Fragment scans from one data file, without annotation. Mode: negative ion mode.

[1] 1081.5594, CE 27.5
75.0075:5 83.0125:1 85.0283:8 87.0075:5 87.0440:1 89.0232:3 95.0126:9 99.0076:8 101.0232:5 113.0233:6 115.0390:1 123.0077:8 125.0234:2 131.0340:2 141.0184:2 143.0340:3 205.0707:1 1031.5251:2 1049.5327:100 1050.5355:21 1081.5618:5

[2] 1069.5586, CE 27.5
75.0074:7 83.0125:2 85.0282:12 87.0075:5 87.0440:1 89.0232:2 95.0126:19 97.0283:3 99.0076:11 101.0232:2 113.0233:7 115.0390:2 123.0077:22 131.0339:4 141.0183:1 143.0340:3 205.0710:1 439.3582:1 1019.5237:4 1025.5701:2 1051.5480:100 1052.5507:24

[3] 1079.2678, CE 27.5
159.0443:23 271.0248:15 285.0405:22 297.0768:16 300.0275:28 313.0355:94 323.0565:14 327.1234:15 328.0588:39 338.0793:14 343.0822:100 351.0869:22 353.1032:25 397.0929:24 423.0719:24 513.1038:20 573.1240:17 615.1357:15 675.1564:23 717.1677:30 735.1776:30 1079.2671:36

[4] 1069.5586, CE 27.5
75.0064:10 83.0114:3 85.0271:17 87.0063:7 87.0427:2 89.0219:7 95.0113:3 99.0062:11 101.0219:9 113.0218:9 115.0374:2 131.0340:6 143.0341:4 205.0713:3 523.3809:4 593.4195:1 961.5200:2 979.5274:59 980.5298:11 1051.5483:6 1052.5507:2 1069.5586:100

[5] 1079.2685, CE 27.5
159.0443:25 173.0600:10 270.0170:12 277.0506:18 285.0405:20 293.0461:10 295.0609:10 297.0769:12 313.0355:81 323.0564:12 327.1235:20 328.0587:28 338.0792:12 343.0822:100 351.0872:17 353.1031:28 371.1138:10 379.0823:11 397.0927:21 423.0721:46 735.1778:47 1079.2668:22

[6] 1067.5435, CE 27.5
75.0075:9 83.0127:2 85.0283:17 85.9997:2 87.0076:6 87.0440:2 89.0231:2 95.0127:2 99.0076:11 101.0232:3 103.0388:1 113.0233:8 115.0392:2 129.0183:7 131.0339:6 143.0340:4 205.0707:2 551.3784:2 1007.5225:30 1008.5251:7 1049.5358:2 1067.5428:100

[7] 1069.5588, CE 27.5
75.0075:6 83.0126:2 85.0282:10 87.0075:5 87.0439:1 89.0232:1 95.0126:14 97.0283:2 99.0076:8 101.0232:2 113.0233:5 115.0391:2 123.0077:18 131.0339:3 143.0340:2 205.0707:1 1019.5235:3 1025.5687:2 1033.5377:1 1051.5477:100 1052.5510:26 1069.5645:1

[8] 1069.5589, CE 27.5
75.0075:11 83.0125:4 85.0283:18 85.9997:1 87.0075:8 87.0439:2 89.0232:7 95.0126:3 99.0076:13 101.0232:9 113.0233:9 115.0389:2 131.0340:7 143.0341:4 163.0605:1 205.0712:3 523.3792:4 961.5154:1 979.5272:64 980.5302:14 1051.5493:5 1069.5585:100

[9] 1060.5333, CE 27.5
75.0075:4 83.0126:2 85.0283:8 87.0076:3 89.0231:1 95.0126:1 99.0076:7 101.0233:1 113.0233:5 115.0391:1 131.0340:3 143.0341:2 205.0713:1 979.5264:1 997.5379:100 998.5411:19

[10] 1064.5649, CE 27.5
87.0076:55 147.0443:26 209.1183:44 231.1585:20 265.0884:19 291.1969:29 293.2133:48 309.2082:100 327.2173:23 343.0816:27 500.3014:20 513.1057:20 612.8660:20 641.8704:20 849.9532:21

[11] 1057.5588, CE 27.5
73.0282:5 75.0074:8 83.0125:2 85.0283:12 85.9998:1 87.0075:5 87.0440:1 89.0232:2 95.0126:2 99.0076:9 101.0233:8 113.0233:8 115.0391:2 131.0340:4 137.0234:2 143.0341:4 147.0443:3 148.0527:1 192.0421:1 205.0711:2 333.0983:2 1057.5598:100

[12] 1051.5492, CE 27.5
73.0282:4 75.0075:8 83.0125:2 85.0282:12 87.0075:5 87.0439:2 89.0232:1 95.0127:24 99.0076:11 101.0232:2 113.0234:6 115.0390:2 123.0077:28 131.0340:4 141.0184:2 143.0341:3 205.0712:2 895.5048:3 1019.5233:8 1020.5271:2 1033.5378:2 1051.5482:100

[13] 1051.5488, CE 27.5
72.9918:2 73.0282:4 75.0075:8 83.0126:3 85.0283:11 87.0075:6 87.0440:2 89.0232:3 95.0127:10 97.0284:4 99.0076:10 101.0233:6 113.0233:8 115.0390:2 123.0077:7 125.0234:5 131.0341:4 143.0340:4 205.0715:2 1019.5236:2 1033.5339:3 1051.5485:100

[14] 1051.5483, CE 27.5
73.0282:4 75.0075:8 83.0126:2 85.0282:10 87.0076:5 87.0439:1 89.0232:2 95.0126:21 99.0076:10 101.0233:2 113.0233:5 115.0389:2 123.0077:24 125.0234:2 131.0340:4 143.0340:3 205.0711:2 895.5071:2 1019.5228:7 1020.5253:2 1033.5386:2 1051.5479:100

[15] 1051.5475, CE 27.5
72.9918:1 73.0282:4 75.0075:8 83.0126:2 85.0282:13 87.0076:5 87.0439:1 89.0231:2 95.0127:3 99.0076:10 101.0232:2 111.0076:3 111.0440:1 113.0233:8 115.0388:2 131.0340:4 140.0106:1 143.0340:3 155.0342:2 205.0714:2 1033.5367:2 1051.5479:100

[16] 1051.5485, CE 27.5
73.0282:4 75.0075:8 83.0125:2 85.0282:12 87.0075:5 87.0439:2 89.0231:2 95.0126:13 97.0284:1 99.0076:11 101.0232:2 113.0233:7 115.0390:2 123.0077:13 125.0234:2 131.0340:5 141.0184:3 143.0341:3 1001.5112:2 1019.5219:100 1020.5244:25 1051.5480:14

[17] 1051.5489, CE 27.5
72.9919:1 73.0282:4 75.0074:8 83.0126:2 85.0282:13 85.9997:1 87.0075:5 87.0438:1 89.0231:1 95.0126:3 99.0076:9 101.0232:2 111.0077:3 111.0440:1 113.0233:8 115.0390:1 131.0340:5 143.0341:3 155.0341:2 205.0711:2 1033.5371:2 1051.5480:100

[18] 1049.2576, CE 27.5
159.0443:37 173.0600:13 270.0171:12 279.0660:20 282.0892:15 285.0404:22 297.1128:26 306.0536:15 307.0611:30 308.0688:26 313.0355:84 321.0768:26 323.0923:37 328.0587:28 343.0821:100 349.0716:13 367.0822:25 369.1193:13 393.0618:59 661.1770:12 705.1671:60 1049.2532:25

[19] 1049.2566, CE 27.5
159.0442:27 270.0168:14 279.0660:16 285.0404:26 297.1121:14 307.0608:20 308.0687:19 313.0354:93 321.0764:20 323.0923:28 328.0587:30 343.0821:100 367.0821:26 393.0614:29 483.0934:24 543.1139:20 585.1245:19 615.1356:16 645.1457:30 687.1564:36 705.1667:41 1049.2551:35

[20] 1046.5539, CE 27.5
87.0074:48 96.9589:100 171.1015:45 207.1024:27 209.1177:36 229.9570:30 255.2333:30 277.2168:35 295.2277:97 323.2438:31 532.8399:32

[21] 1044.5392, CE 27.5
87.0073:47 89.0232:43 112.1277:35 211.1325:56 277.2167:59 282.9512:37 288.8904:38 289.1803:50 293.2112:90 294.2155:58 341.2332:63 344.9211:35 379.1176:36 397.1317:100 546.6610:41 624.1388:41 742.4415:39 842.5951:35 954.6584:39

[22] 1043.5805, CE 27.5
87.0076:5 89.0232:11 97.0284:5 101.0232:11 113.0236:5 125.0233:5 161.0443:4 195.1381:7 197.1179:19 211.1335:9 223.1333:7 275.2018:5 291.1967:17 293.2123:100 294.2159:9 309.2072:70 310.2098:5 397.1352:36 415.1456:20 689.3383:5 691.3550:6 707.3492:4

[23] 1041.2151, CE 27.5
107.0127:2 151.0028:8 163.0030:2 178.9981:4 211.0393:1 226.0267:1 227.0346:4 243.0296:10 255.0297:21 271.0248:62 272.0292:5 283.0241:3 299.0196:31 300.0273:77 301.0347:31 302.0372:2 314.0433:12 329.0666:65 330.0691:4 463.0881:100 464.0910:8 533.1293:2

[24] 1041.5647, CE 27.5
83.0127:3 85.0283:4 87.0077:4 89.0232:11 101.0232:8 113.0235:6 125.0236:5 179.0561:4 185.1188:4 191.1431:4 195.1387:7 209.1176:8 223.1336:6 245.1909:9 275.2021:4 289.1812:38 293.2124:100 294.2155:7 307.1916:47 397.1347:32 415.1461:13 981.5544:6

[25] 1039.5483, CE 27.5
73.0282:7 75.0075:9 83.0126:3 85.0282:15 87.0075:29 89.0231:3 99.0077:11 99.0440:93 101.0232:3 113.0233:9 130.9977:6 131.0338:5 143.0340:6 147.0441:7 201.0915:3 209.1177:5 211.1329:5 350.1000:3 895.5057:100 896.5098:19 1021.4966:5 1039.5508:65

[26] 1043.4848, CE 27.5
175.0028:1 188.0109:5 200.0109:2 201.0187:2 253.0504:2 281.0459:1 297.0401:5 309.0404:51 310.0436:4 337.0720:1 351.0868:1 352.0950:50 353.0988:5 367.1185:100 368.1218:9

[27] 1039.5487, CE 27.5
73.0282:6 75.0075:6 83.0126:2 85.0282:12 85.9997:2 87.0075:7 89.0231:2 99.0076:8 99.0440:62 101.0231:2 113.0233:6 115.0391:2 131.0339:4 143.0340:5 201.0915:2 205.0711:2 439.3590:2 877.4955:2 895.5057:100 896.5091:21 1021.4561:3 1039.5529:23

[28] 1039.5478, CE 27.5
73.0282:9 75.0075:9 85.0282:20 87.0075:16 99.0076:14 99.0440:99 113.0232:9 131.0341:6 143.0342:7 147.0442:7 159.0441:4 173.0599:5 175.0757:9 201.0916:8 209.1174:5 211.1336:5 215.0706:4 243.1021:5 895.5058:100 896.5100:17 1021.4562:9 1039.5515:79

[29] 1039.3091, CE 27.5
91.0541:5 93.0334:1 108.0206:2 109.0284:22 121.0284:11 123.0441:4 134.0364:5 135.0441:60 136.0475:2 147.0442:5 149.0599:13 197.0601:1 238.0634:1 241.0504:1 253.0866:1 256.0737:1 271.0974:100 272.1008:7 475.1606:31 476.1640:3

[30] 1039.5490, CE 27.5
73.0282:9 75.0075:9 85.0283:15 87.0075:16 99.0077:10 99.0440:93 101.0234:4 113.0233:9 131.0340:6 143.0341:6 147.0444:5 175.0757:5 187.0756:3 201.0916:6 209.1180:5 211.1332:5 215.0704:4 243.1029:4 895.5061:100 896.5099:22 1021.4579:7 1039.5548:74
